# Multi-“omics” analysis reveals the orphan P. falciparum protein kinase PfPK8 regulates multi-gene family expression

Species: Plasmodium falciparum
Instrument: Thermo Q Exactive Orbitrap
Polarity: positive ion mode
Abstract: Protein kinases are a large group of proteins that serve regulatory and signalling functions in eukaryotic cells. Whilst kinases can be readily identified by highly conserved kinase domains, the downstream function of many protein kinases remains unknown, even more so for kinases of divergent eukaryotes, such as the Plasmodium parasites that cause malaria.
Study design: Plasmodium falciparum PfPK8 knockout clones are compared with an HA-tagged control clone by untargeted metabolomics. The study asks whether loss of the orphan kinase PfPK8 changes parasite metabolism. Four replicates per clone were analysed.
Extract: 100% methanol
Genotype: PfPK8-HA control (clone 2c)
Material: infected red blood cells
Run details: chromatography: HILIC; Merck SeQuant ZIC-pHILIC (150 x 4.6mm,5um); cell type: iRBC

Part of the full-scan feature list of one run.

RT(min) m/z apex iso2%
16.71 265.009 2.1e5 -
16.71 248.124 1.3e5 -
16.71 306.093 1.2e5 -
16.73 276.156 1.2e6 6
16.73 318.205 1.4e5 -
16.73 142.948 1.4e5 -
16.73 320.109 1.3e5 -
16.73 424.193 1.2e5 -
16.74 277.032 2.0e5 -
16.76 239.106 3.6e5 -
16.76 290.098 1.6e5 -
16.76 235.689 1.5e5 -
16.80 449.077 4.3e5 -
16.80 362.063 1.9e5 -
16.81 340.081 1.2e6 -
16.83 746.098 1.8e5 -
16.83 600.226 1.8e5 -
16.84 120.966 1.4e5 -
16.86 232.141 1.4e5 -
16.90 277.103 1.2e6 -
16.90 285.070 3.2e5 -
16.90 346.124 1.3e5 -
16.91 100.112 2.4e5 -
16.91 290.146 2.2e5 -
16.93 205.068 2.5e5 -
16.93 474.183 1.5e5 -
16.93 334.259 1.5e5 -
16.93 85.064 1.5e5 -
16.93 259.093 1.4e5 -
16.93 231.098 1.3e5 -
16.93 257.150 1.2e5 -
16.95 283.019 4.5e5 -
16.95 264.091 2.2e5 -
16.95 278.107 1.4e5 -
16.96 528.187 7.9e5 6
16.96 219.027 5.0e5 -
16.96 265.180 1.6e5 -
16.96 412.304 1.3e5 -
17.00 278.064 1.7e5 -
17.00 352.701 1.5e5 -
17.00 509.102 1.2e5 -
17.03 245.077 2.7e5 -
17.03 287.028 1.3e5 -
17.05 271.054 5.6e5 -
17.10 219.134 1.2e6 -
17.11 395.123 2.8e5 -
17.11 247.140 1.8e5 -
17.15 636.142 2.2e5 -
17.16 651.113 1.5e5 -
17.16 437.154 1.5e5 -
17.16 120.966 1.4e5 -
17.16 361.183 1.4e5 -
17.18 831.077 1.8e5 36
17.20 635.141 7.7e5 -
17.20 733.108 3.6e5 27
17.20 168.990 2.6e5 -
17.20 190.972 1.3e5 -
17.30 340.216 4.2e5 -
17.30 217.068 1.5e5 -
17.30 453.276 1.4e5 -
17.33 340.225 2.4e5 -
17.33 287.146 1.4e5 -
17.35 120.966 1.8e5 -
17.35 478.226 1.4e5 -
17.39 340.303 3.6e5 -
17.39 142.939 2.2e5 -
17.39 337.172 1.6e5 -
17.39 453.411 1.4e5 -
17.44 212.112 8.0e5 -
17.47 137.983 3.3e5 -
17.50 133.028 5.3e5 -
17.50 310.009 4.0e5 -
17.50 252.977 2.5e5 -
17.50 340.315 2.5e5 -
17.52 248.022 3.6e5 -
17.52 230.995 1.3e5 -
17.57 340.328 1.3e5 -
17.58 183.086 4.3e5 -
17.58 130.967 2.6e5 -
17.58 116.011 1.8e5 -
17.58 200.113 1.3e5 -
17.58 257.933 1.2e5 -
17.65 347.229 3.9e5 -
17.65 302.565 2.0e5 -
17.69 196.105 1.5e5 -
17.70 215.016 1.3e6 -
17.70 356.076 7.0e5 -
17.70 193.034 2.3e5 -
17.70 279.687 2.1e5 -
17.70 378.058 1.9e5 -
17.70 120.966 1.7e5 -
17.70 407.044 1.4e5 -
17.72 230.990 4.1e5 -
17.72 343.706 1.4e5 -
17.74 340.225 3.0e5 -
17.74 175.024 1.3e5 -
17.80 444.031 2.1e5 -
17.83 606.084 1.0e6 5
17.83 205.118 7.1e5 -
17.83 319.161 3.2e5 -
17.83 628.065 2.6e5 -
17.89 476.210 3.2e5 -
17.89 328.075 1.2e5 -
17.90 464.081 1.1e6 -
17.90 306.093 3.3e5 -
17.92 486.063 1.3e5 -
18.02 302.565 1.3e5 -
18.04 120.966 1.2e5 -
18.06 242.642 1.3e6 -
18.06 279.157 5.8e5 -
18.06 340.215 4.2e5 -
18.06 262.140 3.4e5 -
18.06 453.275 1.5e5 -
18.06 340.796 1.3e5 -
18.07 446.085 2.7e5 -
18.07 340.316 1.5e5 -
18.07 1054.344 1.2e5 -
18.09 302.657 1.4e5 -
18.14 466.113 3.4e5 -
18.18 340.304 4.8e5 -
18.18 340.225 3.5e5 -
18.18 453.411 1.7e5 -
18.18 340.192 1.4e5 -
18.18 161.081 1.3e5 -
18.19 304.161 1.3e6 -
18.21 276.156 5.3e5 -
18.26 234.077 1.6e5 -
18.26 177.623 1.3e5 -
18.26 302.899 1.3e5 -
18.28 337.172 5.3e5 -
18.28 392.130 2.5e5 -
18.28 276.196 1.9e5 -
18.28 334.259 1.5e5 -
18.29 340.716 2.1e5 -
18.31 306.075 1.9e5 -
18.33 120.966 1.6e5 -
18.36 340.020 6.6e5 -
18.38 344.975 3.0e5 -
18.41 100.112 6.6e5 -
18.41 506.173 2.8e5 -
18.41 216.159 2.6e5 -
18.41 351.250 1.2e5 -
18.43 378.114 1.5e5 -
18.43 528.154 1.3e5 -
18.48 340.216 5.2e5 -
18.48 340.315 2.4e5 -
18.48 453.276 1.7e5 -
18.48 340.328 1.2e5 -
18.55 449.151 1.5e5 -
18.57 302.565 1.9e5 -
18.60 340.805 1.9e5 -
18.74 340.304 4.4e5 -
18.74 340.203 1.9e5 -
18.74 453.411 1.5e5 -
18.79 375.223 3.1e5 -
18.81 452.098 1.6e5 -
18.82 188.116 5.7e5 -
18.84 340.303 3.4e5 -
18.86 340.215 5.3e5 -
18.86 453.275 1.7e5 -
18.88 200.201 2.6e5 -
18.89 321.700 5.8e5 -
18.89 642.392 1.7e5 -
18.98 340.216 3.8e5 -
18.98 340.316 1.6e5 -
19.13 340.225 2.1e5 -
19.15 120.966 2.0e5 -
19.15 351.250 1.7e5 -
19.15 340.328 1.3e5 -
19.25 339.753 1.2e5 -
19.26 195.065 1.2e5 -
19.28 340.315 2.2e5 -
19.36 358.234 1.5e5 -
19.38 235.173 1.9e5 -
19.38 356.756 1.6e5 -
19.38 307.213 1.4e5 -
19.38 340.191 1.4e5 -
19.41 340.216 5.9e5 -
19.46 223.097 4.0e5 -
19.46 151.097 2.9e5 -
19.48 205.068 3.3e5 -
19.49 322.077 3.1e5 -
19.49 300.203 2.7e5 -
19.49 213.160 1.8e5 -
19.49 302.565 1.6e5 -
19.49 115.075 1.4e5 -
19.49 132.965 1.3e5 -
19.49 348.756 1.3e5 -
19.49 150.027 1.3e5 -
19.49 294.207 1.2e5 -
19.51 344.058 1.7e5 -
19.51 186.136 1.4e5 -
19.53 340.303 4.5e5 -
19.53 206.654 2.1e5 -
19.53 453.411 1.6e5 -
19.56 142.948 2.1e5 -
19.56 187.126 1.5e5 -
19.61 206.152 7.8e5 -
19.61 161.081 1.2e5 -
19.63 133.086 1.7e5 -
